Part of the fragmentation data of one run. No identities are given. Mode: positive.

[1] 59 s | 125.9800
{84.9577, 85}
{102.9711, 85}
{107.9492, 51}
{107.9727, 100}

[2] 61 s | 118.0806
{118.0877, 100}

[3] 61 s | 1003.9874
{621.9135, 8}
{678.0147, 9}
{686.8454, 17}
{781.1327, 8}
{792.8829, 10}
{810.6390, 7}
{829.1810, 7}
{868.9598, 11}
{869.1647, 13}
{898.5759, 11}
{919.6559, 5}
{922.6387, 8}
{943.9962, 100}
{944.0684, 20}
{944.9970, 14}
{945.9984, 8}
{966.1801, 7}
{994.6196, 7}

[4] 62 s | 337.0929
{254.9942, 86}
{284.8744, 60}
{287.0584, 27}
{294.9982, 67}
{296.1018, 48}
{298.3065, 17}
{302.9031, 93}
{312.9242, 53}
{320.8979, 100}
{335.2204, 45}

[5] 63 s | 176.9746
{113.9639, 54}
{125.0022, 40}
{140.9591, 27}
{150.1961, 10}
{153.9517, 30}
{158.0077, 42}
{159.9723, 100}
{160.0037, 61}
{167.0223, 41}

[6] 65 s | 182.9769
{97.0072, 5}
{97.9696, 4}
{117.9373, 35}
{130.9621, 21}
{131.9747, 45}
{141.9598, 18}
{159.9666, 100}
{162.0150, 15}
{177.9731, 30}

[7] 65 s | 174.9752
{156.9723, 100}
{157.9782, 52}
{157.9988, 54}
{159.0746, 63}

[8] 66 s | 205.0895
{146.0599, 16}
{159.0907, 6}
{188.0699, 100}
{189.0719, 14}

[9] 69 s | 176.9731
{85.9348, 16}
{87.0419, 36}
{106.9909, 25}
{124.9997, 100}
{134.9825, 60}
{140.9647, 29}
{146.9617, 48}
{158.0007, 29}
{158.9700, 22}

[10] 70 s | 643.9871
{367.8641, 57}
{368.9038, 17}
{375.0321, 46}
{381.8174, 64}
{459.3241, 74}
{463.2583, 43}
{464.8138, 32}
{473.1577, 59}
{512.3309, 33}
{559.8095, 100}
{598.4487, 43}

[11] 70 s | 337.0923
{275.2806, 26}
{277.0559, 82}
{293.0817, 85}
{295.2291, 100}
{300.8968, 75}

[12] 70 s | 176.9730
{84.9634, 27}
{102.9489, 29}
{132.0362, 28}
{134.0150, 24}
{140.9561, 27}
{141.9586, 20}
{156.9738, 4}
{158.0079, 22}
{158.9655, 22}
{159.0036, 30}
{159.0745, 17}
{159.9691, 18}
{176.9745, 100}

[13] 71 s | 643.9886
{324.9957, 37}
{428.8256, 63}
{452.8428, 33}
{456.2302, 46}
{536.7714, 54}
{546.2862, 100}
{550.3124, 75}
{560.2844, 21}
{603.7754, 37}

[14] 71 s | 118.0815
{102.3009, 4}
{118.0849, 100}

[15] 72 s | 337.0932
{212.2714, 17}
{276.9084, 82}
{307.8752, 82}
{310.8931, 23}
{311.1271, 100}

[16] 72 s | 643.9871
{410.8398, 29}
{432.3146, 100}
{453.1514, 13}
{460.5324, 10}
{468.8378, 67}
{547.5317, 39}
{568.8328, 45}
{574.0840, 62}
{599.7953, 18}
{614.9216, 33}
{629.7602, 27}

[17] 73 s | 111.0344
{74.9740, 42}
{88.0091, 22}
{88.0231, 100}
{88.1236, 32}
{97.0279, 72}
{100.0178, 64}
{100.0328, 58}

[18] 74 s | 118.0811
{115.5032, 13}
{118.0846, 100}

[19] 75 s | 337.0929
{202.9796, 73}
{238.8700, 56}
{272.8873, 85}
{294.9275, 56}
{321.1283, 100}

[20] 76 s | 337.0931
{121.0823, 71}
{177.0355, 93}
{202.9908, 86}
{248.1112, 59}
{290.9066, 62}
{294.9157, 62}
{307.9037, 100}

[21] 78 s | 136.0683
{84.9553, 94}
{116.9670, 100}
{116.9800, 70}

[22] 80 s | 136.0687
{88.0191, 5}
{89.9357, 22}
{136.0722, 100}

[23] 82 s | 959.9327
{412.7656, 40}
{433.9460, 48}
{491.0944, 13}
{495.4441, 72}
{657.9673, 37}
{670.7207, 20}
{744.6882, 62}
{771.9734, 100}
{772.2449, 13}
{940.9847, 46}
{941.4804, 10}
{957.9923, 81}

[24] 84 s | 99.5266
{79.0169, 100}
{80.9914, 88}
{88.0206, 85}

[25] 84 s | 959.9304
{157.0810, 77}
{182.1931, 16}
{353.9062, 64}
{566.7719, 46}
{771.2392, 62}
{782.1525, 59}
{791.5673, 32}
{794.6257, 34}
{838.2369, 66}
{847.7509, 100}
{858.6891, 37}
{957.9807, 43}

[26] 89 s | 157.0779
{120.9832, 63}
{124.9764, 78}
{133.9792, 98}
{142.9820, 100}

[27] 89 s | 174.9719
{106.9901, 16}
{125.0038, 32}
{141.0918, 22}
{143.0080, 11}
{158.0027, 19}
{174.9742, 100}

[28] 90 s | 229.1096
{116.0644, 52}
{118.0832, 37}
{149.0577, 31}
{171.1095, 9}
{183.1140, 100}
{184.1145, 40}
{211.1088, 35}

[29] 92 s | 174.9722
{125.0016, 19}
{138.9685, 16}
{156.1066, 23}
{156.9649, 28}
{174.9718, 100}

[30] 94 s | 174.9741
{148.0453, 4}
{156.9557, 24}
{156.9779, 13}
{174.9773, 100}

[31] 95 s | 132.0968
{86.1065, 100}
{113.9735, 41}
{121.8963, 12}

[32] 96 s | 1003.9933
{301.0167, 15}
{368.8327, 15}
{419.0670, 12}
{639.6884, 12}
{715.7108, 14}
{825.9170, 6}
{828.1393, 18}
{943.8720, 8}
{943.9212, 10}
{943.9905, 100}
{944.9935, 71}
{946.0464, 11}

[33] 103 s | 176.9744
{113.9595, 32}
{133.0487, 31}
{133.9793, 44}
{135.9449, 29}
{141.9584, 21}
{149.0128, 52}
{157.9586, 32}
{158.0018, 49}
{159.9657, 100}
{171.9981, 41}

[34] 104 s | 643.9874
{360.9139, 59}
{430.3759, 59}
{454.8547, 60}
{467.7689, 100}
{506.7849, 20}
{528.1957, 23}
{536.7668, 65}
{540.7803, 58}
{545.8240, 74}
{550.7681, 41}
{552.8072, 65}
{605.8254, 60}
{626.7564, 66}

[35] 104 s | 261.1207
{107.0850, 98}
{179.0285, 67}
{185.0204, 100}
{220.9984, 66}
{230.9298, 65}
{238.7690, 20}

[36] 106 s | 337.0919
{116.0671, 32}
{183.0972, 70}
{259.0323, 87}
{260.1957, 49}
{276.9000, 48}
{290.8999, 84}
{294.9107, 57}
{302.9098, 63}
{308.9050, 100}
{318.9611, 90}
{326.9239, 68}
{335.1615, 73}

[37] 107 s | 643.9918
{147.9671, 23}
{338.8549, 75}
{354.3271, 100}
{400.1853, 88}
{412.3165, 23}
{412.8277, 93}
{419.8308, 42}
{428.3252, 87}
{472.9509, 79}
{484.8051, 70}
{513.7404, 26}
{550.4334, 25}
{580.7379, 99}
{610.1248, 73}
{614.8110, 66}

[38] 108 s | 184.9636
{102.9687, 43}
{114.0995, 42}
{117.0965, 17}
{125.9837, 38}
{133.9783, 65}
{141.0417, 8}
{144.0005, 100}
{148.9724, 43}
{162.0045, 60}
{166.9826, 55}
{174.9790, 39}
{175.0083, 13}

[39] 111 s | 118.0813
{118.0342, 17}
{118.0865, 100}

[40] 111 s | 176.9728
{116.9733, 27}
{125.0006, 27}
{153.9559, 28}
{159.9670, 13}
{161.9162, 3}
{173.0505, 15}
{176.9767, 100}

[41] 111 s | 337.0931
{245.8796, 92}
{254.8728, 43}
{261.9146, 100}
{278.9290, 46}
{292.0839, 100}
{292.9075, 56}
{308.9061, 41}
{318.9616, 45}
{333.8407, 44}

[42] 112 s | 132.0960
{86.0969, 73}
{113.0619, 98}
{113.9636, 100}
{114.0565, 76}
{114.9575, 80}

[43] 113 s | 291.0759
{105.0313, 22}
{123.0429, 60}
{139.0390, 100}
{161.0689, 18}
{165.0503, 29}
{190.0550, 22}
{207.0616, 24}
{207.0859, 19}
{208.0693, 21}
{230.9208, 19}
{249.0002, 18}
{251.1317, 23}
{266.0933, 16}
{271.1095, 21}
{272.9172, 16}
{273.0538, 26}
{273.0866, 18}
{284.9119, 19}

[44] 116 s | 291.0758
{123.0430, 60}
{125.0575, 11}
{139.0378, 100}
{147.0433, 14}
{161.0599, 10}
{165.0523, 23}
{166.0598, 10}
{199.1519, 13}
{207.0597, 20}
{210.8806, 8}
{230.8760, 8}
{247.0599, 13}
{248.9324, 11}
{249.0828, 21}
{273.0687, 12}
{281.0036, 10}
{289.1743, 12}

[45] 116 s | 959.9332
{408.1498, 51}
{434.0906, 56}
{511.7491, 35}
{580.7449, 46}
{669.9395, 39}
{677.5346, 13}
{744.5021, 54}
{757.0333, 63}
{765.8489, 57}
{772.6307, 33}
{776.2389, 63}
{813.0147, 65}
{912.9362, 50}
{957.9946, 100}

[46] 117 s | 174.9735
{120.9508, 36}
{132.9737, 42}
{138.9521, 48}
{153.0025, 24}
{156.9725, 24}
{158.0001, 100}
{169.9974, 26}

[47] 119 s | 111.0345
{74.9774, 28}
{87.0005, 48}
{88.0213, 100}
{97.0217, 42}
{98.1064, 20}
{108.0776, 6}

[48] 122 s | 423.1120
{123.0430, 10}
{139.0353, 24}
{140.0582, 6}
{165.0529, 13}
{165.0751, 6}
{166.0519, 5}
{171.0480, 6}
{181.0442, 10}
{193.1330, 5}
{215.0390, 6}
{250.9991, 6}
{275.8670, 8}
{291.0855, 100}
{292.0910, 35}
{299.9043, 6}
{356.0019, 7}
{406.8871, 7}
{421.5081, 9}

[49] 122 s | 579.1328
{139.0370, 41}
{163.0350, 33}
{183.0403, 32}
{233.0455, 35}
{247.0602, 70}
{271.0587, 33}
{275.0531, 48}
{287.0641, 60}
{288.0462, 33}
{289.0677, 66}
{291.0885, 100}
{292.0842, 32}
{303.0786, 38}
{316.8469, 31}
{409.0945, 68}
{411.1144, 36}
{427.0950, 52}
{483.3656, 31}

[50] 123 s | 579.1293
{152.0437, 41}
{163.0340, 49}
{167.0375, 46}
{245.0434, 46}
{248.0569, 38}
{266.8413, 39}
{271.0558, 39}
{275.0567, 84}
{287.0561, 45}
{289.0608, 100}
{301.0651, 59}
{332.8354, 51}
{409.0899, 46}
{427.1131, 44}
{432.7480, 41}
{467.8326, 37}
{537.0466, 44}
{577.2720, 37}

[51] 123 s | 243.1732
{86.0972, 78}
{102.0928, 100}
{148.0602, 16}
{183.1012, 56}
{206.7703, 23}
{206.9883, 63}

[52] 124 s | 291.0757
{123.0435, 40}
{124.0483, 5}
{139.0390, 100}
{140.0400, 5}
{147.0432, 11}
{165.0518, 18}
{166.0603, 6}
{207.0680, 8}

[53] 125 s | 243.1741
{93.1314, 15}
{102.0906, 54}
{123.1242, 83}
{130.9870, 69}
{132.1039, 100}
{139.0381, 12}
{165.9781, 68}
{183.1394, 58}
{192.0310, 64}
{225.0173, 38}
{225.0699, 53}
{226.0550, 68}

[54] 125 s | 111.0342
{74.9761, 77}
{79.0158, 69}
{97.0240, 100}

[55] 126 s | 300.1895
{89.0566, 22}
{133.0826, 15}
{248.9373, 23}
{255.1556, 16}
{276.9363, 19}
{283.1722, 100}
{290.9325, 21}
{300.1915, 4}

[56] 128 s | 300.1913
{89.0580, 12}
{180.0809, 5}
{202.9484, 13}
{253.9162, 9}
{253.9555, 7}
{255.0746, 10}
{263.9083, 10}
{268.0644, 17}
{277.0114, 7}
{278.9189, 11}
{281.9121, 8}
{283.1737, 100}
{284.1774, 16}
{285.1852, 7}

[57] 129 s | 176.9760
{116.9742, 56}
{128.9568, 25}
{132.0822, 100}
{158.9614, 83}
{159.9662, 90}

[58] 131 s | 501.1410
{137.0603, 83}
{247.1491, 100}
{272.9482, 69}
{343.0057, 47}
{351.3580, 50}
{369.3786, 74}
{371.8449, 94}
{373.1488, 75}
{385.1660, 42}
{404.0740, 91}
{422.9165, 16}
{423.9007, 93}
{444.8080, 44}
{462.8330, 28}
{484.1339, 17}
{490.8335, 41}

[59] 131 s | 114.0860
{114.0526, 24}
{114.0893, 100}

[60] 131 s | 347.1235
{97.0230, 12}
{153.0502, 9}
{170.0537, 12}
{185.0823, 100}
{216.0371, 6}
{310.8795, 9}
{311.1169, 12}
{312.9353, 7}
{313.1945, 5}
{329.9522, 11}

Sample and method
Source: Homo sapiens
Instrument: maXis
Method: C18 reverse phase, ESI positive, maXis
Clinical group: healthy
Extract: ethanol-water 1:1
Material: facial skin swab
Study: Shiseido skin samples
